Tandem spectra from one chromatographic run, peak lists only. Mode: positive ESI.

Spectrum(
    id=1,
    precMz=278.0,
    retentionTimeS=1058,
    peakList=[
    (278.0, 999),
    (278.2, 293),
    (275.9, 99),
    (276.3, 74)
]
)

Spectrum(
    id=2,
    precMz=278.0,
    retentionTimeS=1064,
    peakList=[
    (278.0, 999),
    (276.0, 380),
    (276.3, 181)
]
)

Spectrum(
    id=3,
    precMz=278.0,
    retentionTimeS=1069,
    peakList=[
    (278.0, 999),
    (276.5, 493),
    (276.0, 454),
    (278.2, 87)
]
)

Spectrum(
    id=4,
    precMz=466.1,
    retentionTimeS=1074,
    peakList=[
    (465.1, 999),
    (466.2, 414),
    (465.3, 267)
]
)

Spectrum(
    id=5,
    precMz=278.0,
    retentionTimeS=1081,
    peakList=[
    (278.1, 999),
    (276.1, 474)
]
)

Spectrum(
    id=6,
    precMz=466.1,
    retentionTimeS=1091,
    peakList=[
    (464.0, 999),
    (466.2, 76)
]
)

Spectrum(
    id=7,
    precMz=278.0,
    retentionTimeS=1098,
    peakList=[
    (277.1, 999),
    (277.9, 452),
    (278.1, 40)
]
)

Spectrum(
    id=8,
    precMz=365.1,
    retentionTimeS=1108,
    peakList=[
    (365.0, 999),
    (364.6, 104)
]
)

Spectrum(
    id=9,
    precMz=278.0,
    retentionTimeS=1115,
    peakList=[
    (278.0, 999),
    (276.2, 246)
]
)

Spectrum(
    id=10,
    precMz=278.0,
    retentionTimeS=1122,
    peakList=[
    (278.0, 999),
    (278.3, 153),
    (276.2, 98),
    (273.7, 72),
    (275.8, 67)
]
)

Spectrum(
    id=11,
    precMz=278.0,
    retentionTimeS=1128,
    peakList=[
    (278.0, 999),
    (278.3, 157),
    (276.0, 98),
    (273.7, 72)
]
)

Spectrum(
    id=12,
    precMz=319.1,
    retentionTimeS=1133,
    peakList=[
    (319.1, 999),
    (317.2, 111)
]
)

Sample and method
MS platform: Amazon SL (Bruker Daltonics amaZon series)
Sample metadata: method: LC-MS/MS MRM positive mode, ion trap; run type: standard; dose: 300% of reference level
Project: Quantification and validation (MRM) of analysis - compounds isolated from Heteropterys umbellata (Malpighiaceae)
Tags: Malpighiaceae, Plants, Heteropterys umbellata, Quantification, MRM
